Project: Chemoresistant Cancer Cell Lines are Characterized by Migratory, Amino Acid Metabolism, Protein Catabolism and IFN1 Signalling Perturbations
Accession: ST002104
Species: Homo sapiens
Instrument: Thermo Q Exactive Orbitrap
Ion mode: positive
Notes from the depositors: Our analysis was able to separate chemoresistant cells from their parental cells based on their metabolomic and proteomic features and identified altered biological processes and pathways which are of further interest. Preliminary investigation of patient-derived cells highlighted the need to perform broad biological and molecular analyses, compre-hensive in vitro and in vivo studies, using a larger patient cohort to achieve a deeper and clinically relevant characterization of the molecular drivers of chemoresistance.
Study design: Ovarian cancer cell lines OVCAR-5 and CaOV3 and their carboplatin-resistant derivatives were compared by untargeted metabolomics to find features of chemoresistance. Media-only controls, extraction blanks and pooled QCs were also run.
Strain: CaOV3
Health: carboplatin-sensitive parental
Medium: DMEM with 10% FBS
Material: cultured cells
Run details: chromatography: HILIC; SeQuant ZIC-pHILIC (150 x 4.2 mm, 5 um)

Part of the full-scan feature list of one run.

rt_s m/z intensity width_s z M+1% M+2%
662 513.209 2.8e6 13 - - -
662 160.108 1.4e6 12 - - -
662 250.051 1.2e6 16 - - -
662 378.133 1.1e6 21 - - -
662 132.965 1.1e6 9 - - -
662 140.035 1.0e6 6 - - -
663 119.055 6.0e6 10 - - -
663 147.077 5.2e6 10 - - -
663 855.837 1.4e6 4 - - -
663 338.138 1.4e6 8 - - -
663 328.842 1.4e6 14 - - -
663 114.092 1.1e6 12 - - -
664 262.128 4.0e6 11 - - -
664 145.979 1.7e6 67 - - -
664 144.970 1.4e6 14 - - -
664 276.108 1.3e6 17 - - -
665 760.583 2.6e6 25 - - -
665 786.599 1.4e6 22 1 76 -
666 258.108 3.9e6 17 - - -
666 1069.421 1.6e6 11 - - -
666 365.055 1.4e6 10 - - -
666 504.709 1.3e6 33 - - -
666 296.127 1.1e6 6 - - -
667 172.041 5.2e6 12 - - -
667 681.516 1.9e6 46 - - -
667 88.034 1.3e6 13 - - -
667 132.991 1.1e6 9 - - -
668 950.929 3.4e6 7 - - -
668 950.708 2.9e6 11 - - -
668 128.071 2.0e6 42 - - -
668 599.401 1.6e6 64 - - -
668 134.031 1.6e6 14 - - -
668 105.037 1.2e6 7 - - -
668 758.566 1.1e6 31 - - -
669 102.055 6.8e6 14 - - -
669 211.980 6.5e6 15 - - -
669 87.026 1.8e6 12 - - -
669 138.049 1.8e6 15 - - -
669 951.036 1.6e6 5 - - -
669 90.037 1.3e6 13 - - -
